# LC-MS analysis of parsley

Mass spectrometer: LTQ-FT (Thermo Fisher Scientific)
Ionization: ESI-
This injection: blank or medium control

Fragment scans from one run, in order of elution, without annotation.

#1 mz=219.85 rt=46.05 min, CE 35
BIG PEAKS (> 30 %): m/z 201.97,201.06
MID-SIZE PEAKS (5–30 %): m/z 203.06

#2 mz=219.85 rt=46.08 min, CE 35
BIG PEAKS (> 30 %): m/z 201.90,201.10
SMALL PEAKS (≤ 5 %): m/z 202.98,176.18

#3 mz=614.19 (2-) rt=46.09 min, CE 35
BIG PEAKS (> 30 %): m/z 595.87,587.08,582.11,578.97,558.14,551.98,500.23
MID-SIZE PEAKS (5–30 %): m/z 872.82,596.65,577.44,545.84,528.92,488.75

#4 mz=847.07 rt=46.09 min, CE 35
BIG PEAKS (> 30 %): m/z 828.84,788.89,687.26
MID-SIZE PEAKS (5–30 %): m/z 816.58,811.40,807.19,786.59

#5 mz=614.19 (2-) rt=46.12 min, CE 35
BIG PEAKS (> 30 %): m/z 590.71,577.95,567.94,479.85,456.49
MID-SIZE PEAKS (5–30 %): m/z 632.79,613.88,596.60,582.05,572.81,569.87,558.10,554.68,553.58,530.00,485.63,482.42,311.40

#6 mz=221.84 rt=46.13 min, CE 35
BIG PEAKS (> 30 %): m/z 203.90
MID-SIZE PEAKS (5–30 %): m/z 221.81,205.20,203.22,178.08,175.86,154.06
SMALL PEAKS (≤ 5 %): m/z 176.92,136.97

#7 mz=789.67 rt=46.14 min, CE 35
BIG PEAKS (> 30 %): m/z 789.68,761.47,751.07,742.94,721.68,674.38,603.82
MID-SIZE PEAKS (5–30 %): m/z 772.83,743.69,733.81

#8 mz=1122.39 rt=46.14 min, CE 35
BIG PEAKS (> 30 %): m/z 1102.39

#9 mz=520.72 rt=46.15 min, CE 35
BIG PEAKS (> 30 %): m/z 497.42,488.96,484.40,473.94,447.20
MID-SIZE PEAKS (5–30 %): m/z 506.63,503.96,503.24,502.62,501.87,485.28,478.12,475.45,453.10,432.52,428.25,394.85,386.89,375.23,357.17,346.09,291.61

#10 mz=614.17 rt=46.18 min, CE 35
BIG PEAKS (> 30 %): m/z 605.20,583.02,568.03,551.03,546.06,526.48,487.14,401.30,357.91,264.10
MID-SIZE PEAKS (5–30 %): m/z 599.52,596.20,578.03,540.44,524.56,443.96,414.14

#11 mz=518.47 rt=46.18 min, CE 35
BIG PEAKS (> 30 %): m/z 518.86,501.11,500.35,483.43,482.37,475.62,450.40,422.21,389.45,357.91,356.20
MID-SIZE PEAKS (5–30 %): m/z 499.63,477.11,461.48,407.01,391.24,370.27,291.84,219.48

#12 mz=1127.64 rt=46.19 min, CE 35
BIG PEAKS (> 30 %): m/z 1113.48

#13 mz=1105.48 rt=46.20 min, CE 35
BIG PEAKS (> 30 %): m/z 1086.11
MID-SIZE PEAKS (5–30 %): m/z 1048.03,774.36,504.02

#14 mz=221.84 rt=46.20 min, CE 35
BIG PEAKS (> 30 %): m/z 203.90,203.10
MID-SIZE PEAKS (5–30 %): m/z 221.86,202.00,201.03,185.88,177.94,177.30
SMALL PEAKS (≤ 5 %): m/z 204.77,182.58

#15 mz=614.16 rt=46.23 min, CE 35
BIG PEAKS (> 30 %): m/z 596.87,593.05,570.06,567.96,546.23,330.86
MID-SIZE PEAKS (5–30 %): m/z 595.92,577.92,570.72,543.66,541.11,529.01,355.50

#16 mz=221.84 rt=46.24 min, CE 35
BIG PEAKS (> 30 %): m/z 203.89,203.18
MID-SIZE PEAKS (5–30 %): m/z 221.93,177.99
SMALL PEAKS (≤ 5 %): m/z 194.09,177.35,166.31

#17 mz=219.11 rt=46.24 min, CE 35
BIG PEAKS (> 30 %): m/z 201.09
MID-SIZE PEAKS (5–30 %): m/z 201.87
SMALL PEAKS (≤ 5 %): m/z 203.17

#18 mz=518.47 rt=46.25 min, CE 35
BIG PEAKS (> 30 %): m/z 500.98,499.94,487.24,481.93,474.91,450.71
MID-SIZE PEAKS (5–30 %): m/z 482.71,473.60,471.97,460.41,456.75,449.87,434.02,432.97,427.99,372.31

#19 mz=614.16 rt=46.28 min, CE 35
BIG PEAKS (> 30 %): m/z 606.09,605.03,597.85,596.69,595.88,582.77,568.00,543.38
MID-SIZE PEAKS (5–30 %): m/z 598.97,591.19,571.72,569.96,560.78,559.18,542.43,528.85,512.92,511.33

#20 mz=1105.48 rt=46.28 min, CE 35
BIG PEAKS (> 30 %): m/z 1086.40,1078.01,1046.90
MID-SIZE PEAKS (5–30 %): m/z 744.13

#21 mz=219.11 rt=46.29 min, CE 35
BIG PEAKS (> 30 %): m/z 201.06
MID-SIZE PEAKS (5–30 %): m/z 201.91
SMALL PEAKS (≤ 5 %): m/z 175.10

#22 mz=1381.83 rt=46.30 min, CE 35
BIG PEAKS (> 30 %): m/z 1363.21,1243.49

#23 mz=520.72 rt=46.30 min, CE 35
BIG PEAKS (> 30 %): m/z 513.24,511.94,503.79,502.59,482.05,475.12,466.72
MID-SIZE PEAKS (5–30 %): m/z 504.52,493.18,484.47,463.78,460.22,457.12,452.73,428.45,424.17,405.03,404.03,304.91,236.71

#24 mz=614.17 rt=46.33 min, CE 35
BIG PEAKS (> 30 %): m/z 596.67,595.90,567.80
MID-SIZE PEAKS (5–30 %): m/z 605.80,595.28,586.94,583.63,579.90,569.22,568.59,551.93,539.97,526.00,500.08,487.15,467.98,412.12,398.12,375.19

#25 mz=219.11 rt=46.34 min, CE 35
BIG PEAKS (> 30 %): m/z 201.07
MID-SIZE PEAKS (5–30 %): m/z 201.92

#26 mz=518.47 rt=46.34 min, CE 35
BIG PEAKS (> 30 %): m/z 500.75,499.91,488.39,487.04,482.22,475.36,472.57
MID-SIZE PEAKS (5–30 %): m/z 510.30,503.11,477.14,473.99,473.18,458.19,451.07,450.19,446.70,434.31,416.94,344.85

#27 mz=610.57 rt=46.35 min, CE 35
BIG PEAKS (> 30 %): m/z 610.87,592.98,592.06,564.45,546.85,535.95,453.31,382.08,376.53
MID-SIZE PEAKS (5–30 %): m/z 566.05,542.74,538.74,522.85,208.00

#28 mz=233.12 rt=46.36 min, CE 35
BIG PEAKS (> 30 %): m/z 215.09
MID-SIZE PEAKS (5–30 %): m/z 188.93
SMALL PEAKS (≤ 5 %): m/z 217.15

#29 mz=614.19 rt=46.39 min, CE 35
BIG PEAKS (> 30 %): m/z 597.10,595.77,569.73,555.78,554.40,546.03,518.20,497.28
MID-SIZE PEAKS (5–30 %): m/z 593.90,586.98,577.81,568.33,567.35,542.02,539.27,526.69,525.95,467.19,373.22,372.14,221.05

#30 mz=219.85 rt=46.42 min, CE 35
BIG PEAKS (> 30 %): m/z 201.96,201.09
SMALL PEAKS (≤ 5 %): m/z 203.07

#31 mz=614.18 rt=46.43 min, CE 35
BIG PEAKS (> 30 %): m/z 605.65,596.41,587.24,570.61,540.43,488.06
MID-SIZE PEAKS (5–30 %): m/z 604.93,595.62,591.65,588.56,577.73,569.81,569.19,567.99,551.92,550.86,547.67,528.97,518.16,480.26,466.33

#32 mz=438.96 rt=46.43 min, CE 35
BIG PEAKS (> 30 %): m/z 393.06,331.17
MID-SIZE PEAKS (5–30 %): m/z 429.53,420.80
SMALL PEAKS (≤ 5 %): m/z 430.42,421.44

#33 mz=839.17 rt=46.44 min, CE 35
BIG PEAKS (> 30 %): m/z 839.11,820.73,812.01,802.47,793.46,776.04,732.52,618.71
MID-SIZE PEAKS (5–30 %): m/z 753.82

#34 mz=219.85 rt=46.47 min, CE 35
BIG PEAKS (> 30 %): m/z 202.08,201.08
SMALL PEAKS (≤ 5 %): m/z 219.92,203.17

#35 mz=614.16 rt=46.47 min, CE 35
BIG PEAKS (> 30 %): m/z 613.80,591.06,576.72,568.01,547.10,532.26,480.98,424.17,255.45
MID-SIZE PEAKS (5–30 %): m/z 607.92,596.90,595.46,556.41,550.00,544.65,543.70,527.30,456.87

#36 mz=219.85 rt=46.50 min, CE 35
BIG PEAKS (> 30 %): m/z 202.02,201.04
SMALL PEAKS (≤ 5 %): m/z 219.98

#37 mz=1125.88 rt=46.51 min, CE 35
BIG PEAKS (> 30 %): m/z 1108.41,1080.47,1046.13
MID-SIZE PEAKS (5–30 %): m/z 1039.51,855.92

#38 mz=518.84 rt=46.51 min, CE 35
BIG PEAKS (> 30 %): m/z 501.15,500.53,481.78,474.93,473.04,456.75,433.14
MID-SIZE PEAKS (5–30 %): m/z 509.90,502.95,499.70,482.67,480.05,476.47,472.02,456.12,446.42,445.04,420.14,400.23,378.59,352.80,329.23

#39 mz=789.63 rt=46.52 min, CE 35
BIG PEAKS (> 30 %): m/z 771.89,757.79,721.23
MID-SIZE PEAKS (5–30 %): m/z 781.76,775.03,772.61,766.80,761.61,743.88,704.62,700.42

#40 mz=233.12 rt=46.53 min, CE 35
BIG PEAKS (> 30 %): m/z 215.09
SMALL PEAKS (≤ 5 %): m/z 233.23

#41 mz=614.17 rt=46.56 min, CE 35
BIG PEAKS (> 30 %): m/z 597.29,595.77,577.90,567.99,529.12,462.01
MID-SIZE PEAKS (5–30 %): m/z 607.44,604.41,589.44,566.91,552.64,546.05,540.19,538.22,528.23,465.97
SMALL PEAKS (≤ 5 %): m/z 613.84

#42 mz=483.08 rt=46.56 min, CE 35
BIG PEAKS (> 30 %): m/z 473.76,465.02,438.04,437.26,414.99
MID-SIZE PEAKS (5–30 %): m/z 467.94,460.64,447.02,443.62,439.35,418.69,400.70,398.91,397.99,395.06,377.63,357.41,291.92,283.16,207.78
SMALL PEAKS (≤ 5 %): m/z 452.62,268.12

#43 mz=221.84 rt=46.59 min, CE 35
BIG PEAKS (> 30 %): m/z 203.87,203.12
MID-SIZE PEAKS (5–30 %): m/z 221.92,206.67,205.16,201.34,194.35,177.11
SMALL PEAKS (≤ 5 %): m/z 127.89

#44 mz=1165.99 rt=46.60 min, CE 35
BIG PEAKS (> 30 %): m/z 1005.86
MID-SIZE PEAKS (5–30 %): m/z 1121.87,1112.69

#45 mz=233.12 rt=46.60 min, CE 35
BIG PEAKS (> 30 %): m/z 215.15
SMALL PEAKS (≤ 5 %): m/z 217.18

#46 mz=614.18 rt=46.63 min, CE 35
BIG PEAKS (> 30 %): m/z 596.11,591.41,579.14,569.67,568.83,541.03,524.79,523.82
MID-SIZE PEAKS (5–30 %): m/z 588.36,568.21,566.86,551.75,546.91,545.80,540.40,525.96,321.90

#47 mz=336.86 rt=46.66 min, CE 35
BIG PEAKS (> 30 %): m/z 292.88,190.88
MID-SIZE PEAKS (5–30 %): m/z 319.09,291.03,146.89
SMALL PEAKS (≤ 5 %): m/z 263.01

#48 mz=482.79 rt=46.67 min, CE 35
BIG PEAKS (> 30 %): m/z 436.89,336.98
MID-SIZE PEAKS (5–30 %): m/z 482.81,469.05,451.34,441.70,439.08,437.80,425.14,421.78,421.05,420.12,402.32,364.71,336.35,334.19,292.82,191.12
SMALL PEAKS (≤ 5 %): m/z 473.16,463.98,455.55,411.29,356.81,338.74,326.00

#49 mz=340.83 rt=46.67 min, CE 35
BIG PEAKS (> 30 %): m/z 322.92,296.87,294.98
MID-SIZE PEAKS (5–30 %): m/z 331.74,312.84,297.53,265.17,254.14
SMALL PEAKS (≤ 5 %): m/z 285.51,277.33,252.75

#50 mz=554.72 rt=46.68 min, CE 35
BIG PEAKS (> 30 %): m/z 510.46,508.64,495.78,486.20,480.75,409.16
MID-SIZE PEAKS (5–30 %): m/z 546.83,537.20,535.84,535.08,532.89,531.76,511.27,455.91,452.52,394.76,339.22,243.43

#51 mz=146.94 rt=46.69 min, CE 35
BIG PEAKS (> 30 %): m/z 102.89
